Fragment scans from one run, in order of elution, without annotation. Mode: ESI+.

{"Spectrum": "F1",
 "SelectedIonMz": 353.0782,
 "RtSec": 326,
 "mz": [101.093, 103.078, 115.109, 123.080, 181.088, 183.016, 197.011, 210.146, 215.053, 219.086, 241.171, 247.094, 255.050, 257.102, 282.077, 301.172, 306.268, 313.054, 331.306, 332.316, 333.201, 337.150, 349.224, 351.106, 351.208, 353.080],
 "intensity": [51, 64, 62, 48, 60, 55, 34, 52, 49, 52, 47, 43, 47, 47, 75, 59, 7, 31, 39, 50, 77, 39, 49, 53, 100, 56]}

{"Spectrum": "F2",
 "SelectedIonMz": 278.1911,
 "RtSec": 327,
 "mz": [88.944, 91.053, 105.034, 140.999, 160.990, 172.086, 178.083, 180.102, 187.130, 196.091, 200.035, 217.099, 218.046, 218.113, 219.107, 225.147, 233.137, 255.044, 266.201, 267.052, 278.188],
 "intensity": [5, 40, 41, 50, 25, 55, 48, 28, 41, 31, 38, 34, 44, 31, 19, 22, 38, 28, 12, 23, 100]}

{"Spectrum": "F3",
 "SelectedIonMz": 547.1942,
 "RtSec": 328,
 "mz": [128.086, 133.965, 177.802, 188.025, 216.917, 218.792, 229.138, 233.079, 234.080, 240.228, 244.915, 319.246, 331.223, 335.986, 336.072, 336.934, 337.105, 337.188, 338.110, 346.059, 365.127, 367.195, 368.197, 381.171, 407.059, 410.057, 437.150, 528.004],
 "intensity": [4, 3, 3, 3, 4, 4, 4, 17, 3, 4, 4, 3, 4, 3, 4, 4, 100, 3, 14, 4, 4, 4, 3, 3, 3, 4, 3, 4]}

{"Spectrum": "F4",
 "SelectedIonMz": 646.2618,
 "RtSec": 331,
 "mz": [102.089, 105.043, 149.060, 233.082, 253.007, 267.162, 295.165, 309.019, 311.007, 313.853, 315.121, 316.124, 330.200, 332.151, 332.211, 333.219, 337.105, 338.098, 348.949, 365.130, 366.129, 366.156, 382.104, 385.757, 431.029, 433.993, 437.204, 561.375],
 "intensity": [16, 15, 100, 12, 12, 11, 13, 14, 14, 12, 19, 24, 18, 20, 14, 12, 63, 12, 14, 13, 12, 11, 11, 11, 9, 13, 20, 17]}

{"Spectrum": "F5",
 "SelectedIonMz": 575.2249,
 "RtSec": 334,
 "mz": [144.065, 201.819, 202.113, 233.076, 237.910, 243.095, 251.094, 261.044, 261.106, 262.124, 263.123, 315.274, 327.385, 333.165, 336.194, 337.106, 338.108, 339.116, 342.264, 363.377, 365.136, 366.142, 366.917, 393.250, 407.043, 451.163, 453.124, 459.097],
 "intensity": [13, 11, 9, 17, 9, 12, 9, 10, 44, 14, 11, 10, 13, 13, 16, 51, 19, 14, 9, 9, 100, 48, 9, 10, 10, 10, 12, 13]}

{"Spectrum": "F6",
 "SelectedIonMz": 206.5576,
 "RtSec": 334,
 "mz": [79.068, 105.030, 147.053, 148.084, 153.099, 160.059, 164.123, 165.112, 166.092, 174.079, 179.010, 195.046],
 "intensity": [82, 98, 87, 67, 92, 93, 77, 98, 90, 85, 100, 98]}

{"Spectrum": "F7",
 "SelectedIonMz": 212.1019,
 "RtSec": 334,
 "mz": [81.030, 85.100, 97.995, 105.031, 106.039, 111.046, 135.078, 135.127, 137.101, 138.075, 149.019, 149.061, 149.179, 150.066, 151.174, 153.129, 165.031, 168.940, 170.990, 172.052, 177.166, 192.944, 193.149, 197.156, 212.099],
 "intensity": [10, 14, 17, 68, 5, 15, 17, 16, 18, 8, 17, 100, 7, 32, 4, 12, 6, 17, 22, 10, 14, 13, 15, 17, 15]}

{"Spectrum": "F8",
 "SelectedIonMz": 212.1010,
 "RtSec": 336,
 "mz": [82.024, 89.055, 105.033, 106.033, 139.100, 149.059, 150.060, 154.082, 170.079, 177.158, 178.056, 180.027, 191.164, 194.205, 195.123, 212.099],
 "intensity": [17, 20, 76, 18, 26, 100, 29, 23, 23, 15, 20, 3, 8, 22, 24, 6]}

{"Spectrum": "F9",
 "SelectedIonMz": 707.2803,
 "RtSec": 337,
 "mz": [111.076, 158.018, 159.119, 216.917, 217.087, 263.126, 278.148, 304.115, 309.187, 318.033, 337.105, 338.095, 365.138, 366.142, 367.140, 369.427, 387.747, 393.215, 395.062, 395.180, 426.986, 493.211, 498.226, 530.890, 609.054, 625.017, 655.516, 691.485],
 "intensity": [23, 22, 22, 20, 17, 23, 20, 20, 21, 17, 44, 18, 100, 33, 23, 16, 17, 24, 28, 25, 20, 19, 20, 23, 26, 16, 20, 17]}

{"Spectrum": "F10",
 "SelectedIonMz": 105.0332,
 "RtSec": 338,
 "mz": [92.544, 105.034],
 "intensity": [48, 100]}

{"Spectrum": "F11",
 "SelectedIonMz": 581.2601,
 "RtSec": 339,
 "mz": [149.061, 193.022, 212.165, 230.063, 254.993, 266.023, 266.098, 267.119, 268.167, 269.047, 271.059, 283.126, 285.073, 299.116, 302.032, 337.103, 337.668, 338.109, 367.199, 368.148, 437.079, 439.160, 448.898, 475.039, 482.193, 523.151, 523.205, 563.228],
 "intensity": [20, 15, 33, 17, 19, 18, 18, 28, 16, 25, 16, 16, 19, 20, 21, 100, 19, 20, 18, 27, 15, 25, 25, 16, 22, 18, 20, 19]}

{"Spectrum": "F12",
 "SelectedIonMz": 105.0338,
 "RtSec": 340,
 "mz": [89.064, 105.035],
 "intensity": [3, 100]}

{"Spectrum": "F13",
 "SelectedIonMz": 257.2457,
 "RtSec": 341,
 "mz": [85.062, 85.097, 105.032, 109.103, 123.118, 127.068, 154.161, 163.080, 177.113, 197.125, 203.142, 209.090, 217.081, 220.217, 221.748, 238.109, 239.052, 239.126, 239.178],
 "intensity": [61, 45, 58, 100, 44, 65, 43, 41, 53, 41, 42, 54, 39, 62, 54, 55, 38, 44, 31]}

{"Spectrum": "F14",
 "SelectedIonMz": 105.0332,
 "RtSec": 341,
 "mz": [103.053, 105.030],
 "intensity": [50, 100]}

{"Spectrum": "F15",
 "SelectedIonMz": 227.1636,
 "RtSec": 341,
 "mz": [85.106, 95.050, 99.971, 105.034, 116.970, 117.017, 121.101, 128.117, 129.055, 149.061, 150.062, 176.152, 180.003, 209.151, 209.188, 211.090, 211.216, 212.116, 212.177, 223.034],
 "intensity": [48, 45, 16, 100, 36, 50, 69, 32, 40, 87, 42, 65, 51, 49, 49, 15, 32, 45, 51, 52]}

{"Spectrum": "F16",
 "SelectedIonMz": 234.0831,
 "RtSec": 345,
 "mz": [97.040, 102.027, 106.074, 125.035, 127.111, 139.079, 157.097, 176.062, 181.099, 201.015, 204.062, 208.789, 211.015, 221.926, 234.082],
 "intensity": [20, 24, 40, 36, 36, 37, 25, 23, 20, 46, 25, 41, 37, 34, 100]}

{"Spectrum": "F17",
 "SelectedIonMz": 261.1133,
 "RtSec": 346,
 "mz": [109.066, 125.089, 159.878, 168.086, 189.016, 199.070, 201.072, 201.097, 218.049, 219.107, 219.964, 225.121, 227.165, 243.201, 243.226, 246.139, 249.127, 259.006, 261.110],
 "intensity": [17, 13, 2, 23, 14, 19, 14, 17, 17, 11, 16, 12, 13, 10, 17, 8, 2, 7, 100]}

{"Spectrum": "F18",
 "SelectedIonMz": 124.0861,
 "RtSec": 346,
 "mz": [91.026, 100.031, 107.082, 124.087],
 "intensity": [16, 14, 2, 100]}

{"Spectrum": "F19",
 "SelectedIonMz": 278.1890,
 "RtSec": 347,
 "mz": [82.001, 105.037, 109.101, 113.065, 132.994, 142.094, 148.903, 149.026, 165.058, 167.029, 177.156, 201.052, 205.097, 211.064, 218.049, 223.118, 231.757, 233.142, 241.913, 243.176, 245.099, 246.923, 250.308, 256.083, 261.159],
 "intensity": [67, 66, 71, 57, 51, 38, 53, 100, 35, 49, 25, 47, 42, 53, 72, 53, 91, 29, 40, 44, 15, 6, 14, 38, 56]}

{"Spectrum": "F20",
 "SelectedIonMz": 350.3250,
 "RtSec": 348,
 "mz": [90.977, 131.980, 141.171, 195.121, 233.069, 258.247, 266.909, 267.155, 275.116, 284.160, 300.827, 333.306, 334.319, 335.278, 348.155, 348.196],
 "intensity": [31, 5, 38, 76, 34, 5, 33, 33, 24, 37, 15, 33, 39, 100, 22, 33]}

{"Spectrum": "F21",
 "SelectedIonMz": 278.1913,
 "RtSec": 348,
 "mz": [87.046, 90.058, 99.043, 105.067, 117.067, 133.976, 149.024, 165.133, 167.085, 181.096, 188.118, 191.088, 193.129, 203.080, 205.136, 207.120, 218.111, 221.123, 233.124, 234.148, 241.128, 252.103, 278.187],
 "intensity": [49, 62, 54, 39, 28, 37, 38, 34, 5, 34, 29, 28, 65, 12, 56, 30, 39, 42, 37, 28, 30, 42, 100]}

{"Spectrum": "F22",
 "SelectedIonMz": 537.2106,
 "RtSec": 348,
 "mz": [98.922, 174.131, 216.092, 221.076, 223.100, 225.114, 263.907, 267.162, 279.030, 295.145, 327.144, 329.131, 337.102, 338.111, 339.120, 348.032, 365.122, 366.140, 373.172, 383.060, 401.890, 427.252, 436.078, 455.119, 459.280, 489.083, 492.051, 535.199],
 "intensity": [17, 14, 12, 13, 14, 18, 11, 20, 11, 14, 11, 13, 100, 25, 12, 14, 12, 11, 11, 14, 11, 9, 9, 11, 15, 13, 22, 15]}

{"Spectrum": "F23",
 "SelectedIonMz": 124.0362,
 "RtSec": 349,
 "mz": [91.026, 97.045, 106.072, 124.037],
 "intensity": [100, 9, 67, 43]}

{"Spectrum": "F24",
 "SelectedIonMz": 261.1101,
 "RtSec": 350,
 "mz": [98.930, 111.934, 143.998, 154.910, 163.073, 165.163, 176.796, 183.100, 207.138, 215.123, 219.009, 229.246, 242.999, 243.228, 261.112],
 "intensity": [5, 43, 37, 24, 34, 19, 5, 63, 45, 32, 38, 14, 52, 34, 100]}

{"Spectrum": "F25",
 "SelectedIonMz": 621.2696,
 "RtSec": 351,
 "mz": [157.072, 219.077, 244.082, 251.116, 270.977, 271.085, 273.115, 275.119, 301.041, 305.139, 305.201, 306.142, 307.124, 307.150, 308.156, 322.076, 337.106, 338.113, 339.727, 345.127, 365.139, 403.150, 462.972, 475.073, 483.984, 516.104, 538.548, 574.811],
 "intensity": [20, 33, 19, 29, 25, 21, 27, 26, 28, 24, 31, 23, 27, 100, 32, 30, 63, 21, 26, 19, 58, 23, 30, 21, 21, 31, 30, 23]}

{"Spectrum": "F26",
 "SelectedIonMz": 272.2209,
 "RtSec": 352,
 "mz": [82.950, 90.056, 90.073, 105.053, 123.120, 127.071, 141.093, 151.111, 183.172, 193.030, 195.145, 196.135, 201.102, 236.208, 248.039, 255.110, 257.150],
 "intensity": [20, 100, 42, 37, 27, 31, 30, 27, 63, 19, 22, 25, 31, 22, 36, 23, 28]}

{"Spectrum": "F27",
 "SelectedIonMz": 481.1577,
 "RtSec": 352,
 "mz": [87.044, 142.025, 166.813, 189.049, 197.234, 217.052, 231.064, 233.069, 255.940, 262.111, 284.170, 296.889, 319.051, 337.104, 337.292, 338.104, 339.211, 416.020, 419.278, 422.213, 460.879, 461.272, 467.380],
 "intensity": [43, 50, 44, 49, 50, 35, 67, 17, 30, 38, 57, 45, 37, 100, 20, 38, 37, 11, 50, 37, 38, 43, 61]}

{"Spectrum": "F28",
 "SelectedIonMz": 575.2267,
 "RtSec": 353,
 "mz": [175.030, 246.145, 246.957, 261.112, 262.105, 263.145, 264.133, 265.145, 283.160, 291.024, 311.905, 313.272, 328.141, 331.263, 333.074, 337.059, 337.103, 338.109, 354.078, 362.966, 365.137, 365.198, 366.143, 399.082, 403.103, 437.994, 441.116, 469.144],
 "intensity": [10, 7, 8, 12, 7, 8, 8, 6, 6, 7, 7, 6, 9, 7, 8, 9, 34, 18, 6, 7, 100, 8, 17, 7, 7, 9, 9, 9]}

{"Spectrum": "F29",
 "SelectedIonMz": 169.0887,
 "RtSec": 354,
 "mz": [74.905, 81.069, 101.019, 105.030, 109.063, 123.056, 141.103, 150.062, 152.102, 169.091],
 "intensity": [37, 59, 37, 45, 40, 38, 23, 46, 29, 100]}

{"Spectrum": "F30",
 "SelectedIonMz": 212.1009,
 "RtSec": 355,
 "mz": [105.032, 106.035, 149.060, 150.063, 151.035, 151.155, 152.029, 153.089, 169.082, 169.121, 175.143, 176.068, 195.123],
 "intensity": [44, 20, 100, 29, 18, 8, 4, 20, 12, 11, 14, 17, 35]}

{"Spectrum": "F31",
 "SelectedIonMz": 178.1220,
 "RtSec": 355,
 "mz": [119.045, 134.016, 149.019, 178.123],
 "intensity": [23, 17, 18, 100]}

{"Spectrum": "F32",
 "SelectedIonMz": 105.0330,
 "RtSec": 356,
 "mz": [89.284, 105.035],
 "intensity": [39, 100]}

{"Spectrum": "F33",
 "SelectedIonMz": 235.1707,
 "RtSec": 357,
 "mz": [89.884, 107.968, 125.031, 151.116, 177.055, 179.002, 179.106, 180.118, 189.098, 192.081, 194.982, 195.012, 196.980, 212.067, 219.157, 235.169],
 "intensity": [26, 29, 21, 20, 28, 29, 22, 26, 25, 15, 26, 18, 21, 10, 10, 100]}

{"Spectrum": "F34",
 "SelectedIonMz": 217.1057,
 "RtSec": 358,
 "mz": [90.979, 105.034, 158.078, 175.109, 177.016, 195.048, 196.952, 209.087, 215.021, 217.108],
 "intensity": [38, 100, 49, 43, 35, 52, 44, 50, 42, 85]}

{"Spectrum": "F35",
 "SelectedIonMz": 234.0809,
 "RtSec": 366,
 "mz": [107.034, 177.087, 179.103, 181.999, 228.849, 230.026, 234.082],
 "intensity": [14, 66, 48, 87, 100, 41, 79]}

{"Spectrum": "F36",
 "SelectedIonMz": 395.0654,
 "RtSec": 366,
 "mz": [133.078, 169.088, 177.108, 183.027, 193.044, 195.118, 208.886, 226.112, 280.060, 301.286, 310.986, 322.094, 337.104, 338.109, 339.248, 349.291, 358.211, 377.329, 378.324, 393.230, 393.270],
 "intensity": [5, 4, 12, 18, 20, 4, 16, 15, 9, 11, 20, 18, 100, 22, 11, 8, 25, 25, 13, 19, 14]}

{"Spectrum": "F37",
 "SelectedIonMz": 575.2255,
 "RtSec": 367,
 "mz": [123.085, 148.964, 149.058, 235.098, 243.105, 245.067, 253.944, 259.101, 261.110, 274.925, 302.208, 312.197, 318.161, 337.106, 338.111, 339.098, 358.806, 364.826, 365.136, 366.139, 373.991, 404.077, 471.981, 520.925, 532.990, 534.198, 560.189, 572.189],
 "intensity": [13, 15, 15, 11, 13, 14, 15, 10, 36, 15, 12, 13, 12, 57, 13, 9, 10, 13, 100, 24, 9, 16, 9, 11, 10, 13, 11, 10]}

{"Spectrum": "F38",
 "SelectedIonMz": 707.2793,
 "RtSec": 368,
 "mz": [127.109, 141.143, 250.113, 261.108, 294.244, 304.927, 337.107, 362.354, 364.143, 364.981, 365.135, 366.140, 367.135, 374.007, 388.135, 392.033, 393.148, 395.077, 408.043, 409.047, 446.094, 464.261, 465.157, 484.146, 536.963, 551.062, 578.110, 660.693],
 "intensity": [13, 10, 14, 11, 12, 14, 12, 11, 10, 14, 100, 40, 24, 13, 13, 10, 11, 13, 11, 11, 11, 10, 10, 11, 13, 16, 10, 12]}

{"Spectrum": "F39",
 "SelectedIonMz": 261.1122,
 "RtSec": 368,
 "mz": [115.930, 126.069, 149.097, 168.073, 169.095, 173.987, 183.098, 184.102, 207.140, 209.156, 213.032, 217.113, 227.174, 230.108, 243.235],
 "intensity": [7, 34, 72, 48, 71, 57, 100, 80, 74, 44, 13, 77, 76, 38, 48]}

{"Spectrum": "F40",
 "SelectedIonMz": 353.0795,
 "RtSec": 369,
 "mz": [99.063, 105.033, 107.069, 117.091, 125.082, 151.094, 203.055, 229.075, 230.150, 235.068, 252.119, 269.028, 270.968, 283.153, 285.043, 303.849, 305.087, 313.040, 331.292, 334.307, 351.111, 351.214],
 "intensity": [77, 69, 77, 54, 70, 65, 45, 71, 38, 43, 56, 67, 45, 45, 52, 36, 79, 22, 27, 59, 46, 100]}

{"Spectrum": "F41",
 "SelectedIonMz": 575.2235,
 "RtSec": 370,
 "mz": [207.135, 219.072, 233.077, 259.197, 262.106, 281.143, 283.033, 312.060, 313.283, 315.154, 337.104, 338.111, 339.120, 345.058, 365.069, 365.138, 366.143, 366.205, 367.154, 399.182, 421.055, 433.041, 434.060, 451.493, 458.995, 474.031, 508.067, 573.193],
 "intensity": [15, 7, 8, 13, 21, 11, 7, 9, 9, 8, 63, 7, 6, 6, 7, 100, 15, 6, 9, 7, 10, 9, 11, 8, 8, 8, 9, 9]}

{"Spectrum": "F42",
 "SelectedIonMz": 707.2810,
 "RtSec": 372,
 "mz": [133.067, 197.902, 225.064, 249.268, 291.122, 322.837, 337.107, 365.135, 365.217, 366.137, 367.081, 367.142, 368.110, 368.426, 390.091, 397.060, 407.064, 408.039, 415.805, 422.189, 477.043, 497.946, 525.313, 578.401, 647.359, 689.276, 703.534, 705.433],
 "intensity": [7, 7, 9, 9, 10, 10, 20, 100, 7, 21, 7, 7, 6, 7, 7, 9, 10, 8, 7, 7, 8, 7, 6, 7, 10, 7, 6, 9]}

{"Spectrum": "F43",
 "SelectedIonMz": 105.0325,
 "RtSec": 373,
 "mz": [90.016, 90.840, 105.033],
 "intensity": [47, 20, 100]}

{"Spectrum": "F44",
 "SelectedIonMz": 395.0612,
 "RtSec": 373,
 "mz": [133.085, 146.114, 187.021, 195.119, 199.114, 226.947, 301.055, 303.190, 305.257, 332.763, 336.173, 337.104, 338.100, 342.250, 358.231, 369.194, 377.270, 377.322, 379.296, 393.223],
 "intensity": [25, 3, 26, 54, 23, 25, 3, 21, 27, 8, 13, 100, 15, 6, 12, 22, 15, 22, 21, 22]}

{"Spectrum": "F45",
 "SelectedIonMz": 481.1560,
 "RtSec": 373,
 "mz": [107.966, 117.086, 137.124, 147.058, 204.056, 223.020, 231.019, 233.082, 239.123, 280.910, 285.063, 286.023, 305.139, 337.108, 337.183, 337.329, 338.111, 365.130, 366.141, 407.040, 409.060, 415.254, 437.965, 468.998, 479.038, 479.216, 479.258, 479.308],
 "intensity": [20, 15, 22, 9, 19, 12, 16, 16, 21, 15, 17, 12, 14, 100, 19, 3, 25, 16, 19, 22, 10, 14, 12, 7, 14, 16, 22, 12]}

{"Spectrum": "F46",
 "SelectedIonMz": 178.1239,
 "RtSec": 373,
 "mz": [91.053, 119.050, 138.106, 161.076, 178.124],
 "intensity": [19, 43, 21, 23, 100]}

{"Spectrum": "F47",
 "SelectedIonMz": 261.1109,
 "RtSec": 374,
 "mz": [96.065, 110.104, 177.959, 186.119, 203.066, 207.137, 209.154, 210.888, 221.024, 227.165, 243.158, 259.284, 261.114],
 "intensity": [27, 33, 25, 32, 32, 36, 19, 3, 31, 31, 27, 16, 100]}

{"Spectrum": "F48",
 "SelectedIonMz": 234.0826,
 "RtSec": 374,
 "mz": [97.988, 101.055, 107.968, 173.155, 176.062, 177.018, 192.125, 212.134, 213.145, 234.081],
 "intensity": [35, 40, 46, 37, 39, 46, 9, 34, 4, 100]}

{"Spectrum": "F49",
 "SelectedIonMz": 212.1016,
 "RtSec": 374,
 "mz": [95.049, 105.033, 143.884, 149.061, 149.087, 150.062, 169.098, 182.901, 194.120, 195.124, 195.160, 212.102],
 "intensity": [10, 39, 8, 100, 3, 14, 9, 9, 12, 9, 17, 7]}

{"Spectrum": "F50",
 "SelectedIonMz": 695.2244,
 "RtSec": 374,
 "mz": [100.045, 128.951, 145.059, 210.080, 265.145, 267.146, 280.058, 290.855, 321.203, 337.097, 349.188, 354.082, 354.943, 355.085, 356.078, 356.915, 359.172, 377.297, 377.966, 380.192, 380.919, 381.114, 382.104, 383.111, 384.069, 421.247, 525.856, 546.229],
 "intensity": [47, 30, 49, 34, 43, 33, 35, 40, 35, 35, 30, 30, 40, 34, 31, 57, 58, 52, 58, 38, 45, 100, 39, 32, 29, 35, 33, 33]}

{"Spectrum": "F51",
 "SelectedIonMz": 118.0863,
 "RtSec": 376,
 "mz": [79.240, 89.218, 97.942, 109.381, 118.086],
 "intensity": [4, 7, 6, 5, 100]}

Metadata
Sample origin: Homo sapiens
Instrument: maXis
Preparation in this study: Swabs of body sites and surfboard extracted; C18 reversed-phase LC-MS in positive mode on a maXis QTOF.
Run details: material: skin swab: Ear; method: C18 reversed phase, positive mode, maXis
Dataset: Surferbiome Ireland
Tags: surfer, american gut
